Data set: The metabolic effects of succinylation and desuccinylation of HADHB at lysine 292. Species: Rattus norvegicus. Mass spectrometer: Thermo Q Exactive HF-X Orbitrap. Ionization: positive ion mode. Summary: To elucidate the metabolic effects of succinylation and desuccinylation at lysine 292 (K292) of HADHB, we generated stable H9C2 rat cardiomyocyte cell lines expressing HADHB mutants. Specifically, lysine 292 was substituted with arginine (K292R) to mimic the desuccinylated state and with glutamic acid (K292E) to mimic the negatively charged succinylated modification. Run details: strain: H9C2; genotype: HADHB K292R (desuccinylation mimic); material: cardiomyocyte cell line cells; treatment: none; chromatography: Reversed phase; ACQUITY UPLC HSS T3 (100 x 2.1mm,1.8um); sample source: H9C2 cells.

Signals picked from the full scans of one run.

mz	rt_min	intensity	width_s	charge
251.164	6.00	1.4e6	34	-
280.264	6.01	6.0e6	9	-
298.273	6.01	5.0e6	8	-
249.149	6.01	4.1e6	4	-
383.170	6.01	2.6e6	4	-
224.020	6.01	1.7e6	4	-
202.970	6.01	1.2e6	23	-
127.112	6.01	1.2e6	19	-
94.546	6.01	1.1e6	11	-
275.186	6.02	5.0e6	4	-
413.320	6.02	4.4e6	7	-
141.091	6.02	2.9e6	6	-
473.354	6.02	2.7e6	5	-
297.168	6.02	2.0e6	4	-
472.359	6.02	1.5e6	7	-
233.117	6.04	5.0e6	4	-
701.554	6.04	3.4e6	6	-
766.570	6.04	2.2e6	14	-
177.127	6.04	1.9e6	6	-
284.098	6.04	1.7e6	3	-
249.206	6.04	1.6e6	4	-
140.068	6.04	1.2e6	39	-
142.123	6.04	9.4e5	13	-
237.149	6.05	2.1e6	12	-
144.066	6.05	1.6e6	31	-
102.067	6.05	1.2e6	10	-
143.034	6.05	1.1e6	6	-
482.364	6.05	8.9e5	8	-
97.040	6.05	8.2e5	8	-
447.201	6.06	2.4e6	8	-
278.175	6.06	2.1e6	5	-
275.240	6.06	1.4e6	10	-
229.180	6.06	1.3e6	9	-
203.180	6.06	1.2e6	10	-
241.180	6.06	1.1e6	19	-
181.159	6.06	7.5e5	7	-
508.379	6.06	6.5e5	5	-
370.354	6.07	1.3e6	19	-
299.305	6.07	1.2e6	7	-
353.232	6.07	1.1e6	9	-
